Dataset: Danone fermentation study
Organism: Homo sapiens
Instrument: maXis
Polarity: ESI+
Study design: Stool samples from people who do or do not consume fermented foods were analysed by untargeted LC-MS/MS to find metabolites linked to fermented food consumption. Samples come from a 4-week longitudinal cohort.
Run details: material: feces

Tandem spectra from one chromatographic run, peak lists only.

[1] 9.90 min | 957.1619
# Peak m/z | I
87.045 | 32
117.090 | 32
447.291 | 26
505.330 | 26
563.380 | 30
621.421 | 28
679.459 | 34
737.503 | 37
738.513 | 20
795.542 | 28
853.587 | 24
936.638 | 20
937.137 | 27
957.161 | 100

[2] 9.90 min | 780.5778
# Peak m/z | I
87.044 | 55
117.091 | 100
157.121 | 72
175.134 | 70
325.224 | 58
351.224 | 55
383.262 | 56
409.765 | 68
438.291 | 56
467.306 | 94
496.834 | 81
505.335 | 65
737.500 | 68
777.539 | 75

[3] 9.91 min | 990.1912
# Peak m/z | I
244.165 | 3
337.104 | 4
389.250 | 4
505.336 | 4
795.549 | 3
959.675 | 4
961.179 | 5
986.196 | 6
986.704 | 3
987.206 | 15
987.714 | 13
988.232 | 5
988.691 | 31
990.191 | 100

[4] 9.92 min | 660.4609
# Peak m/z | I
81.030 | 19
115.075 | 21
117.092 | 34
175.130 | 24
244.169 | 22
247.830 | 22
309.283 | 19
503.318 | 30
621.410 | 19
657.102 | 21
657.443 | 84
657.770 | 100
658.110 | 70
658.449 | 26

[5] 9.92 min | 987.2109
# Peak m/z | I
233.177 | 47
337.105 | 39
447.291 | 48
456.827 | 31
505.339 | 40
563.372 | 50
621.409 | 31
622.420 | 33
679.460 | 60
737.503 | 90
795.533 | 49
911.628 | 38
938.370 | 33
987.214 | 100

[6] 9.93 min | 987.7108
# Peak m/z | I
233.176 | 20
389.254 | 24
505.337 | 18
563.374 | 16
679.460 | 14
680.463 | 18
737.499 | 18
795.547 | 16
796.544 | 17
853.585 | 15
911.628 | 16
986.128 | 15
986.192 | 31
987.719 | 100

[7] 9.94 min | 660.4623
# Peak m/z | I
81.031 | 20
115.074 | 28
117.091 | 60
157.104 | 22
175.132 | 32
186.122 | 21
247.828 | 20
302.207 | 28
438.285 | 28
447.289 | 23
657.433 | 81
657.772 | 100
658.108 | 86
658.780 | 29

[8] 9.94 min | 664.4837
# Peak m/z | I
81.030 | 67
117.091 | 100
186.124 | 63
247.825 | 55
267.179 | 99
273.183 | 57
305.872 | 59
380.243 | 68
438.286 | 69
447.292 | 75
467.817 | 49
496.328 | 47
563.379 | 61
621.416 | 70

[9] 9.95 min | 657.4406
# Peak m/z | I
81.032 | 30
87.043 | 38
115.073 | 22
117.089 | 35
175.134 | 42
233.181 | 26
244.168 | 36
247.827 | 26
302.210 | 28
438.286 | 34
438.796 | 22
496.338 | 21
563.386 | 31
657.434 | 100

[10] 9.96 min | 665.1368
# Peak m/z | I
81.030 | 55
117.091 | 89
175.132 | 54
186.123 | 100
233.172 | 56
267.176 | 81
273.187 | 64
302.214 | 54
305.870 | 63
409.269 | 54
447.292 | 82
505.331 | 55
563.375 | 66
663.462 | 52

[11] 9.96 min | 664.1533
# Peak m/z | I
81.030 | 100
117.091 | 81
186.125 | 93
215.146 | 57
247.829 | 58
286.861 | 56
380.245 | 71
389.250 | 67
409.270 | 63
438.288 | 56
447.296 | 67
467.309 | 54
505.333 | 85
563.372 | 83

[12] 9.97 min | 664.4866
# Peak m/z | I
99.080 | 86
117.091 | 100
175.133 | 47
186.123 | 51
244.164 | 47
247.831 | 76
389.248 | 67
409.270 | 52
438.288 | 57
447.292 | 94
467.313 | 51
505.331 | 73
563.380 | 59
621.419 | 78

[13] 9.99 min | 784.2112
# Peak m/z | I
81.030 | 4
99.081 | 7
175.133 | 4
305.871 | 4
438.288 | 4
447.300 | 5
505.341 | 4
525.350 | 6
554.370 | 4
621.424 | 5
781.893 | 12
782.225 | 22
782.561 | 11
784.211 | 100

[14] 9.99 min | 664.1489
# Peak m/z | I
117.091 | 100
186.123 | 36
215.146 | 36
233.175 | 49
247.828 | 45
267.175 | 43
325.216 | 37
389.247 | 73
438.288 | 44
447.293 | 56
467.306 | 38
505.336 | 44
563.379 | 44
621.420 | 63

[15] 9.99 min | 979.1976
# Peak m/z | I
87.043 | 25
117.090 | 29
157.121 | 26
175.135 | 44
273.189 | 35
447.298 | 22
621.425 | 23
679.465 | 27
737.500 | 28
795.551 | 28
974.662 | 67
975.166 | 100
975.672 | 71
976.171 | 29

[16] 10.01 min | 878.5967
# Peak m/z | I
115.077 | 10
244.172 | 6
331.225 | 8
526.379 | 6
554.850 | 6
709.570 | 6
795.529 | 6
821.886 | 5
855.598 | 18
874.587 | 7
875.607 | 7
876.123 | 31
876.626 | 28
878.596 | 100

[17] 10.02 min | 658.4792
# Peak m/z | I
117.091 | 96
186.123 | 62
215.146 | 59
247.828 | 48
267.175 | 91
273.185 | 78
380.249 | 48
389.250 | 63
409.266 | 100
438.287 | 63
447.296 | 53
467.311 | 94
496.331 | 64
505.336 | 57

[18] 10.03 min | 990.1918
# Peak m/z | I
117.091 | 2
505.338 | 2
621.414 | 2
679.459 | 2
737.506 | 3
795.547 | 2
853.588 | 2
986.191 | 2
986.683 | 3
987.215 | 10
987.714 | 13
988.222 | 6
988.667 | 15
990.191 | 100

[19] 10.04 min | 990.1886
# Peak m/z | I
505.336 | 2
563.374 | 1
621.420 | 2
679.462 | 2
737.505 | 2
795.545 | 2
853.586 | 2
986.187 | 3
986.694 | 3
987.208 | 12
987.710 | 13
988.213 | 10
988.665 | 15
990.190 | 100

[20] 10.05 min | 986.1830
# Peak m/z | I
87.044 | 64
389.253 | 42
447.297 | 49
505.328 | 44
563.375 | 66
621.420 | 75
679.464 | 100
680.459 | 39
737.501 | 83
795.545 | 64
853.587 | 72
854.600 | 38
911.625 | 44
986.183 | 99

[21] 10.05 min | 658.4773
# Peak m/z | I
81.030 | 51
99.080 | 52
117.091 | 100
247.832 | 73
302.206 | 41
380.244 | 44
389.252 | 60
409.267 | 67
438.284 | 66
447.292 | 83
467.813 | 48
496.329 | 58
505.337 | 72
621.417 | 60

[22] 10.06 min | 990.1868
# Peak m/z | I
87.044 | 2
563.374 | 1
621.416 | 2
679.463 | 2
737.499 | 2
795.537 | 1
911.627 | 1
986.182 | 4
986.689 | 4
987.207 | 14
987.713 | 14
988.216 | 8
988.665 | 14
990.189 | 100

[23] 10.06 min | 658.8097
# Peak m/z | I
117.090 | 65
175.132 | 43
233.172 | 54
247.831 | 100
267.179 | 55
273.185 | 49
351.224 | 43
389.251 | 47
409.266 | 43
447.294 | 74
467.309 | 52
496.336 | 47
505.332 | 50
563.377 | 45

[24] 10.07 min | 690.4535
# Peak m/z | I
390.237 | 8
609.401 | 8
666.775 | 16
667.456 | 100
667.792 | 92
668.124 | 51
668.455 | 24
668.796 | 12
669.456 | 13
686.456 | 9
686.791 | 44
687.138 | 43
687.476 | 25
687.789 | 19

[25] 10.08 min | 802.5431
# Peak m/z | I
87.045 | 16
145.089 | 9
200.119 | 8
255.153 | 9
737.519 | 10
783.540 | 13
783.868 | 19
784.529 | 9
793.522 | 9
800.029 | 8
800.464 | 10
800.551 | 33
800.883 | 64
802.547 | 100

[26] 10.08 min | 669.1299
# Peak m/z | I
666.775 | 4
667.106 | 6
667.456 | 100

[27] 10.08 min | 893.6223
# Peak m/z | I
81.033 | 8
117.090 | 6
157.122 | 9
175.130 | 8
295.350 | 7
337.109 | 8
612.420 | 8
869.219 | 6
889.977 | 7
891.145 | 11
891.553 | 7
891.652 | 31
891.805 | 7
893.620 | 100

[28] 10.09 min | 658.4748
# Peak m/z | I
81.031 | 58
117.090 | 71
175.132 | 59
186.125 | 71
244.168 | 50
247.830 | 89
267.177 | 100
380.244 | 86
389.252 | 74
409.267 | 62
438.291 | 58
447.294 | 67
467.312 | 48
505.335 | 56

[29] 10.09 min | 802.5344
# Peak m/z | I
88.047 | 10
117.090 | 14
203.130 | 6
337.096 | 8
417.247 | 7
783.541 | 23
783.876 | 10
784.211 | 13
798.889 | 12
799.923 | 14
800.053 | 7
800.554 | 36
800.887 | 42
802.538 | 100

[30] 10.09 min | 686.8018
# Peak m/z | I
117.091 | 9
337.107 | 10
409.269 | 13
505.343 | 10
525.850 | 11
619.393 | 10
667.459 | 92
667.797 | 100
668.121 | 32
668.456 | 19
683.427 | 13
683.963 | 11
684.482 | 14
686.800 | 91

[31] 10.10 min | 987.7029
# Peak m/z | I
505.331 | 10
563.380 | 10
621.416 | 14
679.458 | 12
737.499 | 16
795.542 | 15
796.552 | 8
853.589 | 12
854.584 | 8
911.628 | 9
984.732 | 11
985.226 | 14
986.180 | 26
987.712 | 100

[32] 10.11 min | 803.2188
# Peak m/z | I
81.030 | 15
87.045 | 20
117.089 | 15
175.131 | 14
244.177 | 12
783.548 | 35
784.194 | 21
784.541 | 14
799.017 | 12
800.545 | 39
800.888 | 34
801.236 | 30
801.556 | 24
803.219 | 100

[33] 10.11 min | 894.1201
# Peak m/z | I
99.080 | 10
117.089 | 12
157.122 | 11
264.187 | 10
337.103 | 9
372.237 | 10
783.877 | 10
841.923 | 12
891.135 | 20
891.638 | 33
892.132 | 18
892.338 | 9
892.556 | 8
894.116 | 100

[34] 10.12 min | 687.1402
# Peak m/z | I
99.079 | 7
117.092 | 15
175.132 | 8
233.166 | 6
244.172 | 7
667.451 | 25
667.790 | 40
668.123 | 22
668.458 | 8
684.477 | 7
684.797 | 6
685.154 | 16
685.435 | 85
687.139 | 100

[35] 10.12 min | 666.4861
# Peak m/z | I
81.030 | 49
87.045 | 44
117.090 | 46
247.832 | 47
267.177 | 68
325.219 | 55
389.253 | 53
409.269 | 53
438.292 | 55
447.291 | 62
496.332 | 47
505.337 | 100
563.373 | 72
621.421 | 55

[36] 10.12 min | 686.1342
# Peak m/z | I
99.080 | 16
115.075 | 13
117.090 | 19
255.159 | 16
286.864 | 18
438.798 | 12
505.331 | 16
561.358 | 13
667.453 | 56
667.792 | 54
679.477 | 15
682.448 | 15
684.490 | 17
686.134 | 100

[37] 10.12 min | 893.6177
# Peak m/z | I
87.046 | 14
157.121 | 10
200.120 | 9
273.190 | 9
487.320 | 6
505.344 | 7
539.239 | 11
841.915 | 12
851.551 | 7
883.587 | 6
889.606 | 8
891.141 | 22
891.644 | 19
893.616 | 100

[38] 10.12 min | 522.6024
# Peak m/z | I
101.067 | 1
107.965 | 3
139.007 | 1
142.938 | 2
190.904 | 1
268.271 | 2
270.312 | 1
290.838 | 1
331.958 | 2
507.592 | 1
508.509 | 2
519.562 | 2
520.334 | 1
522.599 | 100

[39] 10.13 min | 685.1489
# Peak m/z | I
99.080 | 76
115.076 | 47
117.091 | 97
175.133 | 66
216.152 | 55
272.179 | 47
305.870 | 70
447.295 | 68
667.458 | 100
667.794 | 67
679.450 | 54
679.825 | 53
683.433 | 80
685.144 | 48

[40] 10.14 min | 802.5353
# Peak m/z | I
99.080 | 12
117.090 | 9
203.127 | 8
354.235 | 7
432.284 | 7
505.342 | 7
783.544 | 8
783.861 | 11
795.556 | 7
799.237 | 8
799.922 | 7
800.564 | 21
800.890 | 47
802.540 | 100

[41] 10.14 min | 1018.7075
# Peak m/z | I
311.132 | 5
337.098 | 7
737.493 | 5
989.184 | 5
989.678 | 15
990.181 | 20
990.681 | 5
1015.215 | 9
1015.727 | 7
1016.221 | 19
1016.381 | 5
1016.686 | 5
1016.730 | 7
1018.706 | 100

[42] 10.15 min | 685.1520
# Peak m/z | I
117.091 | 78
157.121 | 58
175.137 | 55
186.125 | 95
215.144 | 44
267.174 | 78
286.858 | 41
325.217 | 60
366.141 | 42
437.284 | 48
447.295 | 43
667.458 | 59
667.798 | 46
685.151 | 100

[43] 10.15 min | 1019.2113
# Peak m/z | I
175.135 | 5
513.373 | 4
621.407 | 3
795.542 | 5
989.691 | 7
990.195 | 8
990.703 | 12
1015.222 | 5
1015.740 | 4
1016.240 | 13
1016.724 | 10
1017.218 | 4
1017.695 | 57
1019.204 | 100

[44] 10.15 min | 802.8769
# Peak m/z | I
81.033 | 13
87.045 | 17
117.089 | 14
510.339 | 9
783.531 | 20
783.872 | 9
784.211 | 10
787.533 | 9
799.531 | 11
800.247 | 12
800.550 | 53
800.890 | 63
801.221 | 37
802.880 | 100

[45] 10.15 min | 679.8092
# Peak m/z | I
337.104 | 43
338.109 | 10
365.136 | 100
366.136 | 23
676.793 | 12
677.121 | 12
677.410 | 17
677.453 | 10

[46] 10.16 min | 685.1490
# Peak m/z | I
115.078 | 68
117.091 | 82
186.125 | 83
215.144 | 71
233.174 | 47
267.180 | 57
273.187 | 80
305.867 | 55
325.218 | 48
389.251 | 63
503.311 | 48
679.457 | 73
679.812 | 50
685.145 | 100

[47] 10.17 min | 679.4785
# Peak m/z | I
337.104 | 65
338.107 | 13
365.135 | 100
366.138 | 32
367.141 | 5
676.787 | 14
677.118 | 17
677.404 | 17
677.442 | 15
677.793 | 6

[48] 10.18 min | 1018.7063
# Peak m/z | I
87.043 | 5
115.078 | 4
117.091 | 6
233.180 | 4
371.246 | 3
621.421 | 5
853.564 | 4
969.680 | 4
990.203 | 5
1015.202 | 5
1015.729 | 9
1016.230 | 13
1016.730 | 18
1018.705 | 100

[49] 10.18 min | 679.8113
# Peak m/z | I
337.105 | 54
338.108 | 10
365.134 | 100
366.140 | 14
676.787 | 12
677.121 | 16
677.409 | 15
677.460 | 8

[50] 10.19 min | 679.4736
# Peak m/z | I
117.092 | 6
325.226 | 5
337.104 | 40
338.106 | 9
365.136 | 100
366.138 | 23
631.402 | 4
676.789 | 12
677.119 | 13
677.412 | 14
677.454 | 10

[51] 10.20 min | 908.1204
# Peak m/z | I
337.102 | 9
821.565 | 13
863.573 | 11
884.604 | 13
885.122 | 15
885.612 | 11
904.155 | 12
904.648 | 18
905.086 | 12
905.136 | 17
905.569 | 11
905.640 | 41
906.149 | 18
908.116 | 100

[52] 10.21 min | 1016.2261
# Peak m/z | I
87.044 | 54
175.135 | 12
337.097 | 10
563.381 | 16
679.457 | 18
737.495 | 23
795.523 | 16
853.592 | 13
911.638 | 10
995.172 | 11
1012.734 | 16
1013.758 | 13
1014.234 | 16
1016.230 | 100

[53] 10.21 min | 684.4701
# Peak m/z | I
81.030 | 68
99.080 | 61
117.089 | 86
175.131 | 79
186.123 | 71
389.249 | 100
409.768 | 51
447.293 | 64
467.308 | 74
496.327 | 64
505.329 | 88
563.376 | 74
679.465 | 99
680.471 | 58

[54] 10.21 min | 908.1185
# Peak m/z | I
157.127 | 5
226.952 | 8
838.887 | 5
864.574 | 6
884.620 | 5
885.108 | 12
885.604 | 5
903.619 | 6
904.613 | 12
905.141 | 13
905.639 | 24
906.467 | 5
906.584 | 8
908.118 | 100

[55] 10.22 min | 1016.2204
# Peak m/z | I
87.044 | 18
117.091 | 17
175.133 | 14
447.291 | 19
622.419 | 14
679.453 | 17
737.497 | 23
795.526 | 19
796.526 | 11
911.622 | 19
995.180 | 18
995.657 | 15
1014.245 | 19
1016.220 | 100

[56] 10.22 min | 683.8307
# Peak m/z | I
81.031 | 57
117.091 | 60
233.171 | 53
247.828 | 49
365.135 | 98
366.136 | 100
389.248 | 53
447.291 | 76
467.311 | 51
505.332 | 77
563.377 | 50
621.418 | 72
679.457 | 64
680.458 | 54

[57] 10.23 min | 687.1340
# Peak m/z | I
99.080 | 2
117.090 | 5
175.132 | 2
186.123 | 3
244.166 | 3
247.828 | 2
447.287 | 2
505.332 | 2
621.413 | 3
679.461 | 5
685.145 | 6
685.430 | 7
685.480 | 6
687.135 | 100

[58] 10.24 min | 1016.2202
# Peak m/z | I
87.044 | 58
117.089 | 25
505.333 | 26
563.380 | 28
621.409 | 26
679.451 | 20
737.500 | 31
738.494 | 16
795.544 | 25
853.587 | 25
854.586 | 36
995.173 | 30
1013.216 | 18
1016.220 | 100

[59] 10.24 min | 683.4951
# Peak m/z | I
87.042 | 39
117.089 | 55
175.133 | 44
267.174 | 34
337.104 | 35
365.133 | 100
366.136 | 66
389.251 | 38
447.290 | 48
467.309 | 43
505.331 | 50
563.375 | 40
621.418 | 47
679.466 | 40

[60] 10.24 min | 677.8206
# Peak m/z | I
81.031 | 4
117.090 | 4
233.174 | 7
244.165 | 7
267.176 | 5
337.102 | 45
338.106 | 10
365.135 | 100
366.137 | 20
409.269 | 5
447.288 | 7
467.301 | 5
563.371 | 4

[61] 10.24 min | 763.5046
# Peak m/z | I
101.044 | 5
101.070 | 100
102.074 | 7
421.224 | 8
438.302 | 4
445.234 | 7
686.807 | 5
759.803 | 5
763.510 | 15

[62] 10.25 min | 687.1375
# Peak m/z | I
117.090 | 4
186.124 | 2
247.829 | 3
267.176 | 3
305.872 | 4
380.247 | 2
409.263 | 2
438.287 | 3
496.329 | 2
621.417 | 3
679.463 | 4
685.149 | 5
685.435 | 28
687.137 | 100

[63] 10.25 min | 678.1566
# Peak m/z | I
99.081 | 6
117.090 | 6
247.828 | 6
337.104 | 51
338.108 | 9
365.135 | 100
366.140 | 25
389.252 | 7
439.202 | 7
467.312 | 6
495.271 | 9
505.339 | 6
663.452 | 11
664.451 | 6

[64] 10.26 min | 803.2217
# Peak m/z | I
81.032 | 4
467.302 | 3
525.350 | 4
621.418 | 4
783.541 | 4
795.523 | 4
799.520 | 5
799.557 | 5
799.892 | 4
800.558 | 10
800.891 | 16
801.229 | 20
801.564 | 20
803.220 | 100

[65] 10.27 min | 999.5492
# Peak m/z | I
337.104 | 100
338.108 | 18
685.435 | 18
686.437 | 10
687.442 | 5

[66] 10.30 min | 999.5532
# Peak m/z | I
337.105 | 100
338.108 | 15
685.436 | 14
686.446 | 7

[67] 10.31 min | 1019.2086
# Peak m/z | I
117.090 | 2
447.298 | 2
621.415 | 2
679.466 | 3
737.505 | 3
795.543 | 3
994.677 | 2
1015.206 | 2
1015.707 | 2
1016.226 | 11
1016.733 | 12
1017.234 | 7
1017.682 | 16
1019.208 | 100

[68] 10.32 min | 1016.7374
# Peak m/z | I
87.044 | 10
99.079 | 9
447.291 | 12
563.377 | 10
621.421 | 10
679.462 | 16
737.503 | 17
795.541 | 10
853.592 | 16
854.599 | 8
911.625 | 16
1014.240 | 9
1015.203 | 20
1016.730 | 100

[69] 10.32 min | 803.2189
# Peak m/z | I
87.043 | 5
99.076 | 4
117.091 | 7
409.265 | 5
438.788 | 4
563.373 | 5
612.419 | 6
687.133 | 4
737.502 | 5
800.555 | 9
800.895 | 8
801.237 | 14
801.573 | 16
803.223 | 100

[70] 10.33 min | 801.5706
# Peak m/z | I
99.081 | 26
117.088 | 28
313.199 | 33
389.247 | 29
409.766 | 29
438.287 | 25
447.293 | 31
505.339 | 24
525.356 | 25
554.370 | 29
687.138 | 26
737.482 | 24
799.607 | 27
801.560 | 100

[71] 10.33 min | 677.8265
# Peak m/z | I
117.090 | 16
247.830 | 14
267.178 | 16
337.104 | 51
365.135 | 100
366.140 | 20
389.250 | 17
439.202 | 15
447.294 | 22
467.308 | 19
495.265 | 22
551.333 | 16
607.389 | 14
663.457 | 35

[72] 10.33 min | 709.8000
# Peak m/z | I
337.102 | 8
365.135 | 100
366.137 | 32
686.134 | 5
686.803 | 48
687.137 | 71
687.473 | 38
687.811 | 26
688.151 | 6
688.470 | 5
706.148 | 29
706.474 | 9
706.812 | 10
707.469 | 6

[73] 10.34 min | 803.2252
# Peak m/z | I
87.044 | 5
99.082 | 4
117.090 | 3
363.918 | 3
525.346 | 3
686.795 | 3
687.139 | 3
737.499 | 3
799.581 | 4
800.548 | 10
800.888 | 10
801.237 | 23
801.570 | 30
803.224 | 100

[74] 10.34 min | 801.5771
# Peak m/z | I
87.043 | 60
409.271 | 50
467.318 | 37
505.335 | 77
583.925 | 35
679.467 | 37
687.461 | 41
737.497 | 37
795.541 | 37
795.907 | 38
799.228 | 63
799.581 | 41
799.897 | 37
801.566 | 100

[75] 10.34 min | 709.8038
# Peak m/z | I
337.107 | 6
365.137 | 100
366.140 | 15
686.807 | 41
687.140 | 48
687.476 | 24
687.809 | 19
706.154 | 19
706.481 | 20
706.823 | 12
707.155 | 5
707.479 | 8

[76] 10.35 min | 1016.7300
# Peak m/z | I
87.044 | 16
447.294 | 14
505.338 | 12
563.369 | 17
621.420 | 17
622.419 | 13
679.464 | 27
737.502 | 29
795.546 | 20
853.586 | 20
911.629 | 11
969.671 | 17
1015.205 | 19
1016.740 | 100

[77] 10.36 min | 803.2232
# Peak m/z | I
117.092 | 4
244.167 | 3
331.224 | 3
389.247 | 3
409.264 | 4
447.295 | 3
505.333 | 3
679.456 | 4
795.534 | 4
800.539 | 4
800.885 | 9
801.221 | 13
801.568 | 17
803.220 | 100

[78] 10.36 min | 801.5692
# Peak m/z | I
99.081 | 31
117.093 | 40
389.258 | 32
447.296 | 40
467.308 | 35
496.833 | 31
622.414 | 28
679.459 | 28
687.472 | 46
719.497 | 30
783.875 | 28
795.541 | 38
799.557 | 47
801.569 | 100

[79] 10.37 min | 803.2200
# Peak m/z | I
87.042 | 5
99.079 | 4
117.088 | 4
175.133 | 3
389.245 | 3
438.279 | 4
496.330 | 5
526.356 | 4
796.570 | 3
800.540 | 5
800.881 | 6
801.225 | 10
801.570 | 14
803.218 | 100

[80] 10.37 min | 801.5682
# Peak m/z | I
87.044 | 37
117.091 | 47
206.139 | 25
233.173 | 19
247.827 | 24
438.285 | 26
438.788 | 20
563.377 | 20
583.391 | 30
641.944 | 20
680.469 | 25
799.536 | 21
799.909 | 22
801.566 | 100

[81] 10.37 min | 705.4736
# Peak m/z | I
87.043 | 7
117.088 | 5
145.088 | 5
244.163 | 6
337.101 | 8
365.133 | 100
366.132 | 18
380.248 | 5
679.451 | 6
686.797 | 34
687.134 | 32
687.470 | 20
687.805 | 14
705.471 | 41

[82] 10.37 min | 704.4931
# Peak m/z | I
81.028 | 4
117.088 | 6
365.076 | 7
365.133 | 100
366.143 | 10
447.290 | 4
686.795 | 20
687.141 | 17
687.480 | 7

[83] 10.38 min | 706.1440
# Peak m/z | I
87.043 | 6
115.073 | 6
117.092 | 10
337.106 | 5
365.134 | 100
366.136 | 21
621.414 | 5
686.802 | 43
687.135 | 33
687.466 | 19
687.809 | 13
703.822 | 6
704.463 | 7
706.140 | 68

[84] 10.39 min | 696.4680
# Peak m/z | I
81.030 | 13
87.043 | 37
117.090 | 17
157.120 | 16
273.180 | 13
337.105 | 28
559.524 | 14
692.792 | 30
693.130 | 20
693.798 | 24
694.462 | 30
694.570 | 18
694.819 | 26
696.467 | 100

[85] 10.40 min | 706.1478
# Peak m/z | I
87.043 | 8
99.082 | 5
337.110 | 5
365.135 | 96
366.137 | 21
686.801 | 29
687.137 | 24
687.473 | 17
687.797 | 7
703.022 | 5
703.814 | 7
704.151 | 8
704.492 | 17
706.148 | 100

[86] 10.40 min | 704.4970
# Peak m/z | I
81.031 | 6
87.044 | 8
175.135 | 7
337.104 | 9
365.134 | 100
366.136 | 23
437.272 | 5
679.456 | 5
686.800 | 28
687.131 | 11
687.484 | 9
700.981 | 5
701.476 | 5
702.795 | 6

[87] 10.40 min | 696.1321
# Peak m/z | I
87.043 | 13
99.079 | 20
101.070 | 11
206.144 | 12
215.148 | 11
244.166 | 13
257.155 | 11
337.107 | 11
439.314 | 12
621.409 | 14
692.463 | 29
692.814 | 20
694.444 | 16
696.128 | 100

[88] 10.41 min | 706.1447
# Peak m/z | I
157.121 | 4
247.829 | 4
365.135 | 84
366.139 | 25
496.325 | 4
525.343 | 4
686.802 | 22
687.141 | 17
687.472 | 12
687.804 | 5
703.826 | 7
704.156 | 9
704.491 | 16
706.148 | 100

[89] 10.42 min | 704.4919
# Peak m/z | I
81.032 | 5
117.091 | 9
157.118 | 6
175.131 | 6
365.135 | 100
366.140 | 15
467.815 | 5
679.458 | 5
686.814 | 9
687.141 | 11
687.477 | 6
700.480 | 5
702.513 | 6
704.488 | 19

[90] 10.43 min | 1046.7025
# Peak m/z | I
99.078 | 5
258.167 | 6
376.878 | 5
503.306 | 6
737.509 | 8
1018.717 | 9
1019.204 | 7
1023.716 | 6
1024.710 | 5
1042.233 | 6
1044.229 | 15
1044.590 | 5
1044.730 | 27
1046.706 | 100

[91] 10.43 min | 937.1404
# Peak m/z | I
157.122 | 8
337.106 | 8
652.311 | 8
687.148 | 11
881.612 | 8
914.164 | 7
914.626 | 9
932.660 | 22
933.152 | 8
933.644 | 7
934.151 | 12
934.669 | 22
935.163 | 23
937.145 | 100
